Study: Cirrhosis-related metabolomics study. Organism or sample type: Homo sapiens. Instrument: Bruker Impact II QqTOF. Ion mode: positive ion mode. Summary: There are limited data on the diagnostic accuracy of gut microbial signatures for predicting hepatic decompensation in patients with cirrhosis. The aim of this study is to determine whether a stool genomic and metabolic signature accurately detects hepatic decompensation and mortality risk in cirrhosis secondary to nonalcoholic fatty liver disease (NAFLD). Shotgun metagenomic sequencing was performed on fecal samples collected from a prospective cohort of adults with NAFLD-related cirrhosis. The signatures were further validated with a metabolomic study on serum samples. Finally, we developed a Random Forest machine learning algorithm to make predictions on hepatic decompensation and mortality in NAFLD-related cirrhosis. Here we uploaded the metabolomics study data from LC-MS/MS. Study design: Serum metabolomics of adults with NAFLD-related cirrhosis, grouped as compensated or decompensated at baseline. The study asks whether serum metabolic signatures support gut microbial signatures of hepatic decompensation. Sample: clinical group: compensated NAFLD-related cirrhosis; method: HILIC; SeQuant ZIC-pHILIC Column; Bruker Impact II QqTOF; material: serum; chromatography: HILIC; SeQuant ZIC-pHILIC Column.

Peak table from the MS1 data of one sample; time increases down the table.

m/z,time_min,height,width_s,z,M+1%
436.255,28.57,4.5e2,7,-,-
312.204,28.57,4.1e2,6,-,-
128.071,28.58,6.2e2,4,-,-
459.249,28.59,8.6e2,39,-,-
125.070,28.61,5.7e2,14,-,-
86.096,28.62,7.3e2,11,-,-
429.280,28.62,7.2e2,48,-,-
166.966,28.62,6.0e2,9,-,-
411.251,28.63,1.9e3,89,-,-
476.278,28.64,8.1e2,33,-,-
433.235,28.65,1.0e3,15,-,-
116.071,28.65,8.7e2,10,-,-
437.266,28.68,1.2e3,52,-,-
496.340,28.69,1.3e3,22,-,-
115.112,28.69,8.5e2,8,-,-
435.251,28.70,1.5e3,63,-,-
454.292,28.70,1.1e3,84,-,-
121.122,28.70,1.0e3,28,-,-
459.253,28.70,7.6e2,4,-,-
394.242,28.70,5.8e2,6,-,-
661.232,28.70,3.9e2,6,-,-
421.271,28.72,5.7e2,5,-,-
522.949,28.75,5.3e2,33,-,-
433.236,28.75,9.8e2,42,-,-
663.452,28.75,9.1e2,16,-,-
79.075,28.75,8.3e2,23,-,-
433.230,28.78,6.0e2,9,-,-
115.112,28.78,7.7e2,20,-,-
313.273,28.78,5.3e2,15,-,-
116.070,28.79,5.7e2,14,-,-
412.255,28.81,5.1e2,12,-,-
661.232,28.82,4.1e2,5,-,-
419.256,28.83,6.7e2,30,-,-
313.142,28.88,6.8e2,31,-,-
200.164,28.88,5.7e2,26,-,-
316.235,28.92,4.2e2,5,-,-
164.970,28.93,1.2e3,14,-,-
681.478,28.94,6.4e2,8,-,-
387.939,28.96,6.4e2,11,-,-
72.081,28.98,7.1e2,34,-,-
387.941,29.00,5.0e2,3,-,-
459.249,29.01,7.3e2,40,-,-
329.211,29.03,6.1e2,7,-,-
476.280,29.03,4.9e2,5,-,-
435.251,29.06,1.3e3,51,-,-
394.243,29.06,5.9e2,14,-,-
311.200,29.06,1.1e3,51,-,-
149.023,29.06,7.2e2,23,-,-
476.276,29.09,7.0e2,13,-,-
419.256,29.12,4.9e2,15,-,-
111.055,29.12,4.7e2,9,-,-
522.954,29.16,6.2e2,6,-,-
104.071,29.16,5.4e2,11,-,-
265.002,29.16,8.9e2,33,-,-
122.096,29.16,5.4e2,8,-,-
229.199,29.16,5.2e2,13,-,-
107.967,29.19,6.7e2,5,-,-
417.240,29.20,7.2e2,28,-,-
661.231,29.26,4.9e2,10,-,-
265.003,29.29,9.5e2,14,-,-
268.013,29.29,6.2e2,25,-,-
476.277,29.29,5.4e2,9,-,-
459.253,29.30,7.4e2,4,-,-
394.245,29.31,1.0e3,3,-,-
313.143,29.31,8.4e2,21,-,-
111.056,29.33,5.2e2,10,-,-
200.163,29.34,5.2e2,4,-,-
429.280,29.38,7.0e2,9,-,-
345.206,29.40,4.5e2,5,-,-
128.070,29.40,4.5e2,6,-,-
79.075,29.40,7.3e2,16,-,-
195.123,29.40,6.2e2,11,-,-
416.216,29.42,4.2e2,5,-,-
122.096,29.43,6.1e2,10,-,-
368.069,29.45,3.8e2,7,-,-
104.071,29.47,7.3e2,27,-,-
433.230,29.50,7.2e2,9,-,-
151.095,29.50,6.5e2,10,-,-
84.081,29.57,4.2e2,6,-,-
452.278,29.57,9.2e2,43,-,-
417.239,29.60,5.9e2,11,-,-
339.346,29.63,4.7e2,4,-,-
522.950,29.64,9.2e2,69,-,-
459.250,29.64,7.9e2,45,-,-
433.239,29.65,9.8e2,89,-,-
297.280,29.65,6.4e2,4,-,-
476.279,29.67,5.1e2,10,-,-
294.951,29.69,9.8e2,83,-,-
283.262,29.69,4.3e2,5,-,-
79.075,29.71,8.9e2,32,-,-
663.450,29.74,6.8e2,19,-,-
403.093,29.74,4.1e2,6,-,-
121.122,29.77,9.3e2,44,-,-
229.199,29.80,5.9e2,18,-,-
420.328,29.80,4.7e2,4,-,-
496.341,29.80,9.6e2,54,-,-
117.102,29.80,6.3e2,26,-,-
329.211,29.83,4.9e2,4,-,-
107.967,29.84,5.9e2,10,-,-
345.205,29.84,4.3e2,5,-,-
103.112,29.85,8.1e2,74,-,-
311.295,29.85,5.6e2,7,-,-
628.379,29.86,4.1e2,4,-,-
437.266,29.87,8.2e2,36,-,-
114.091,29.89,4.6e2,7,-,-
268.014,29.90,7.1e2,52,-,-
311.200,29.91,8.6e2,21,-,-
111.056,29.91,7.7e2,6,-,-
420.330,29.92,6.2e2,4,-,-
126.055,29.93,4.9e2,9,-,-
476.282,29.94,3.5e2,7,-,-
103.112,30.00,7.4e2,17,-,-
128.070,30.03,5.6e2,9,-,-
144.102,30.03,6.1e2,8,-,-
205.086,30.05,8.4e2,20,-,-
339.345,30.05,6.2e2,5,-,-
437.268,30.05,8.2e2,10,-,-
229.199,30.05,6.3e2,19,-,-
163.133,30.05,4.9e2,7,-,-
89.060,30.05,4.9e2,7,-,-
121.122,30.06,5.7e2,7,-,-
111.055,30.06,6.4e2,9,-,-
454.290,30.06,5.8e2,6,-,-
325.309,30.06,4.9e2,9,-,-
113.059,30.07,5.5e2,4,-,-
331.284,30.07,5.2e2,10,-,-
311.297,30.09,6.3e2,5,-,-
107.967,30.09,6.3e2,10,-,-
524.372,30.09,3.3e2,5,-,-
368.066,30.12,3.9e2,5,-,-
496.343,30.13,1.2e3,12,-,-
111.055,30.13,6.4e2,9,-,-
297.281,30.15,6.7e2,9,-,-
136.062,30.15,6.2e2,10,-,-
344.228,30.15,5.3e2,6,-,-
149.023,30.17,9.7e2,49,-,-
420.329,30.17,5.6e2,9,-,-
211.169,30.17,4.5e2,5,-,-
282.101,30.17,4.4e2,6,-,-
329.210,30.17,3.4e2,5,-,-
117.091,30.17,4.9e2,9,-,-
339.345,30.20,4.6e2,7,-,-
128.070,30.21,5.2e2,9,-,-
89.060,30.21,4.2e2,6,-,-
329.210,30.21,3.4e2,5,-,-
435.254,30.23,6.1e2,4,-,-
663.455,30.24,7.8e2,39,-,-
311.294,30.24,6.6e2,8,-,-
311.198,30.25,6.4e2,4,-,-
163.133,30.25,3.7e2,4,-,-
115.070,30.25,6.8e2,5,-,-
205.084,30.29,6.7e2,7,-,-
496.339,30.30,9.5e2,37,-,-
297.241,30.31,7.8e2,33,-,-
200.164,30.32,6.2e2,11,-,-
437.267,30.32,5.7e2,11,-,-
213.147,30.32,4.7e2,9,-,-
329.210,30.32,6.4e2,13,-,-
135.101,30.34,9.3e2,16,-,-
130.086,30.34,5.1e2,2,-,-
313.273,30.35,5.0e2,8,-,-
522.950,30.38,8.3e2,24,-,-
144.102,30.38,5.2e2,13,-,-
115.112,30.39,1.3e3,20,-,-
664.456,30.39,5.0e2,10,-,-
212.095,30.41,8.0e2,33,-,-
420.332,30.41,7.7e2,20,-,-
210.087,30.41,5.9e2,16,-,-
368.066,30.42,7.1e2,5,-,-
91.054,30.45,5.8e2,5,-,-
282.102,30.45,4.1e2,6,-,-
147.113,30.47,4.8e2,12,-,-
269.211,30.47,6.2e2,7,-,-
315.234,30.52,7.5e2,10,-,-
255.231,30.54,5.6e2,22,-,-
339.344,30.54,5.3e2,10,-,-
191.164,30.55,1.9e3,130,-,-
119.088,30.58,5.4e2,10,-,-
265.003,30.59,1.9e3,128,-,-
126.055,30.59,6.7e2,20,-,-
102.128,30.59,5.7e2,11,-,-
269.209,30.62,6.9e2,8,-,-
283.226,30.63,6.3e2,13,-,-
91.054,30.63,6.2e2,24,-,-
282.100,30.63,5.6e2,20,-,-
241.003,30.66,1.8e3,119,-,-
128.070,30.66,8.7e2,23,-,-
723.935,30.66,5.0e2,14,-,-
297.242,30.67,9.7e2,19,-,-
145.133,30.68,8.2e2,43,-,-
229.198,30.68,6.5e2,18,-,-
344.228,30.68,5.4e2,6,-,-
171.101,30.68,3.9e2,8,-,-
150.091,30.71,1.4e3,71,-,-
452.278,30.71,6.6e2,63,-,-
205.086,30.72,7.2e2,38,-,-
364.046,30.72,5.5e2,18,-,-
382.082,30.72,5.2e2,11,-,-
102.128,30.72,4.6e2,6,-,-
172.133,30.75,7.2e2,24,-,-
200.163,30.75,5.3e2,8,-,-
345.206,30.76,5.5e2,22,-,-
163.131,30.76,6.3e2,7,-,-
210.087,30.76,5.1e2,14,-,-
211.168,30.76,5.0e2,7,-,-
663.450,30.78,9.1e2,13,-,-
420.335,30.78,5.4e2,8,-,-
416.215,30.80,9.2e2,64,-,-
496.340,30.80,5.6e2,40,-,-
255.193,30.80,5.1e2,6,-,-
454.296,30.80,5.9e2,9,-,-
133.104,30.80,4.4e2,8,-,-
340.035,30.82,7.0e2,35,-,-
128.082,30.82,6.3e2,8,-,-
115.071,30.83,5.4e2,17,-,-
89.060,30.84,5.1e2,15,-,-
147.113,30.90,6.7e2,16,-,-
244.190,30.90,5.6e2,12,-,-
419.315,30.90,4.3e2,10,-,-
255.196,30.93,6.7e2,5,-,-
723.944,30.93,5.6e2,8,-,-
314.268,30.97,5.2e2,11,-,-
681.478,30.98,1.1e3,8,-,-
241.178,30.98,5.6e2,7,-,-
416.218,30.98,8.1e2,10,-,-
229.198,30.98,6.0e2,12,-,-
269.210,31.00,6.5e2,19,-,-
141.113,31.03,7.3e2,67,-,-
339.346,31.03,6.9e2,10,-,-
723.935,31.03,5.8e2,22,-,-
329.210,31.05,5.5e2,9,-,-
153.065,31.05,5.1e2,17,-,-
251.184,31.05,4.2e2,7,-,-
213.148,31.08,6.3e2,16,-,-
420.327,31.08,5.9e2,20,-,-
241.215,31.09,7.3e2,10,-,-
364.046,31.09,5.8e2,27,-,-
340.035,31.09,5.7e2,25,-,-
172.133,31.09,4.8e2,7,-,-
403.092,31.10,1.2e3,90,-,-
696.926,31.10,7.5e2,82,-,-
368.067,31.10,6.9e2,39,-,-
154.060,31.10,5.4e2,11,-,-
561.310,31.12,5.6e2,9,-,-
205.086,31.13,6.5e2,10,-,-
124.087,31.13,5.2e2,12,-,-
347.197,31.17,5.7e2,8,-,-
119.088,31.17,5.4e2,12,-,-
329.213,31.17,5.4e2,7,-,-
325.310,31.18,9.7e2,71,-,-
255.196,31.18,6.2e2,10,-,-
382.082,31.18,5.5e2,13,-,-
311.257,31.18,5.4e2,27,-,-
109.101,31.18,4.5e2,6,-,-
359.316,31.20,1.0e3,25,-,-
628.376,31.24,7.3e2,48,-,-
199.097,31.24,5.4e2,9,-,-
345.204,31.25,4.8e2,12,-,-
171.101,31.25,4.2e2,8,-,-
210.086,31.26,6.7e2,43,-,-
433.242,31.26,5.2e2,5,-,-
124.087,31.29,5.8e2,4,-,-
145.133,31.29,7.0e2,25,-,-
339.325,31.29,6.7e2,4,-,-
91.054,31.31,5.9e2,25,-,-
437.269,31.31,5.2e2,6,-,-
376.341,31.31,4.0e2,11,-,-
723.943,31.32,5.7e2,7,-,-
211.169,31.32,4.8e2,9,-,-
419.315,31.33,5.7e2,14,-,-
115.086,31.35,7.3e2,29,-,-
241.215,31.35,7.1e2,14,-,-
454.295,31.35,5.1e2,8,-,-
253.216,31.35,3.7e2,6,-,-
102.127,31.36,7.7e2,40,-,-
428.277,31.40,8.2e2,76,-,-
227.199,31.40,6.9e2,24,-,-
153.066,31.40,6.8e2,13,-,-
331.282,31.41,8.2e2,14,-,-
73.065,31.41,6.3e2,23,-,-
388.255,31.41,6.2e2,14,-,-
437.263,31.41,5.8e2,14,-,-
272.970,31.41,4.9e2,8,-,-
329.211,31.44,5.5e2,9,-,-
238.075,31.44,4.2e2,7,-,-
89.071,31.45,5.5e2,10,-,-
311.259,31.48,5.8e2,7,-,-
119.087,31.48,5.7e2,18,-,-
155.106,31.48,5.3e2,44,-,-
159.063,31.49,4.6e2,7,-,-
213.147,31.51,4.4e2,5,-,-
241.180,31.51,7.3e2,28,-,-
126.055,31.51,5.8e2,33,-,-
661.234,31.51,4.7e2,11,-,-
283.262,31.53,1.5e3,151,-,-
416.215,31.53,1.0e3,46,-,-
420.333,31.53,6.8e2,20,-,-
211.167,31.53,5.9e2,6,-,-
281.247,31.53,5.5e2,16,-,-
315.230,31.54,8.8e2,69,-,-
255.231,31.55,8.9e2,66,-,-
255.195,31.55,6.5e2,31,-,-
339.326,31.55,6.2e2,7,-,-
185.116,31.55,6.1e2,6,-,-
227.165,31.55,5.4e2,3,-,-
391.287,31.55,5.2e2,8,-,-
723.938,31.56,6.7e2,45,-,-
89.059,31.57,5.1e2,21,-,-
154.061,31.60,8.0e2,63,-,-
152.081,31.60,5.5e2,5,-,-
251.186,31.60,4.1e2,6,-,-
251.988,31.62,7.6e2,76,-,-
163.132,31.63,6.0e2,10,-,-
162.075,31.63,3.9e2,9,-,-
113.060,31.64,6.7e2,21,-,-
286.241,31.64,6.4e2,11,-,-
172.133,31.66,6.5e2,58,-,-
664.461,31.66,5.8e2,17,-,-
147.113,31.66,5.2e2,6,-,-
331.284,31.70,9.6e2,21,-,-
315.229,31.70,8.8e2,6,-,-
340.035,31.70,6.3e2,37,-,-
211.169,31.70,5.8e2,26,-,-
311.256,31.70,4.6e2,5,-,-
339.344,31.73,6.3e2,5,-,-
364.045,31.73,5.3e2,21,-,-
199.133,31.73,4.5e2,13,-,-
311.294,31.78,1.4e3,150,-,-
124.086,31.79,6.8e2,55,-,-
119.088,31.79,5.9e2,15,-,-
117.092,31.79,4.5e2,11,-,-
127.075,31.81,5.3e2,13,-,-
496.339,31.81,5.1e2,15,-,-
251.185,31.81,4.9e2,12,-,-
313.273,31.81,4.4e2,13,-,-
110.060,31.86,5.9e2,12,-,-
199.168,31.86,5.4e2,28,-,-
391.284,31.86,5.0e2,17,-,-
132.120,31.86,4.9e2,8,-,-
628.371,31.86,4.7e2,10,-,-
342.302,31.86,4.1e2,9,-,-
269.211,31.89,9.7e2,145,-,-
345.205,31.89,6.5e2,32,-,-
241.180,31.89,6.3e2,22,-,-
185.152,31.89,6.0e2,15,-,-
153.065,31.90,5.8e2,45,-,-
347.196,31.91,6.6e2,107,-,-
325.310,31.93,1.0e3,26,-,-
311.256,31.93,7.0e2,7,-,-
682.487,31.93,5.6e2,13,-,-
210.088,31.93,4.9e2,10,-,-
437.265,31.93,4.6e2,17,-,-
339.327,31.95,7.8e2,17,-,-
344.228,31.95,6.6e2,26,-,-
298.280,31.95,6.2e2,13,-,-
269.246,31.98,1.0e3,68,-,-
210.085,31.98,6.3e2,16,-,-
163.133,31.98,5.6e2,11,-,-
454.293,31.98,5.0e2,12,-,-
73.064,31.99,6.4e2,15,-,-
213.148,31.99,6.3e2,26,-,-
696.929,32.01,5.9e2,15,-,-
229.199,32.01,5.4e2,21,-,-
225.182,32.01,4.0e2,13,-,-
311.200,32.02,1.2e3,39,-,-
168.075,32.02,4.5e2,6,-,-
144.982,32.02,4.0e2,13,-,-
433.240,32.05,9.5e2,37,-,-
239.149,32.05,4.9e2,15,-,-
110.060,32.07,5.1e2,8,-,-
314.269,32.11,8.2e2,48,-,-
391.284,32.11,6.1e2,28,-,-
89.060,32.11,5.8e2,12,-,-
159.065,32.11,4.5e2,18,-,-
325.309,32.11,1.2e3,61,-,-
283.226,32.11,6.6e2,68,-,-
313.275,32.11,6.3e2,19,-,-
227.171,32.11,4.2e2,11,-,-
452.278,32.13,7.0e2,73,-,-
128.026,32.13,6.3e2,26,-,-
152.082,32.13,5.3e2,21,-,-
89.071,32.13,4.8e2,7,-,-
388.255,32.13,4.7e2,12,-,-
141.113,32.14,9.6e2,21,-,-
115.086,32.14,5.6e2,22,-,-
344.228,32.18,7.2e2,8,-,-
128.082,32.18,6.8e2,15,-,-
339.343,32.18,6.8e2,14,-,-
376.341,32.18,6.3e2,16,-,-
123.080,32.18,5.5e2,14,-,-
200.164,32.18,4.4e2,11,-,-
382.080,32.20,4.6e2,19,-,-
311.256,32.21,6.3e2,5,-,-
723.931,32.21,5.1e2,8,-,-
147.112,32.22,6.5e2,26,-,-
199.096,32.22,5.7e2,10,-,-
117.091,32.22,4.7e2,6,-,-
113.060,32.25,7.6e2,47,-,-
345.203,32.25,5.8e2,11,-,-
364.047,32.27,7.8e2,68,-,-
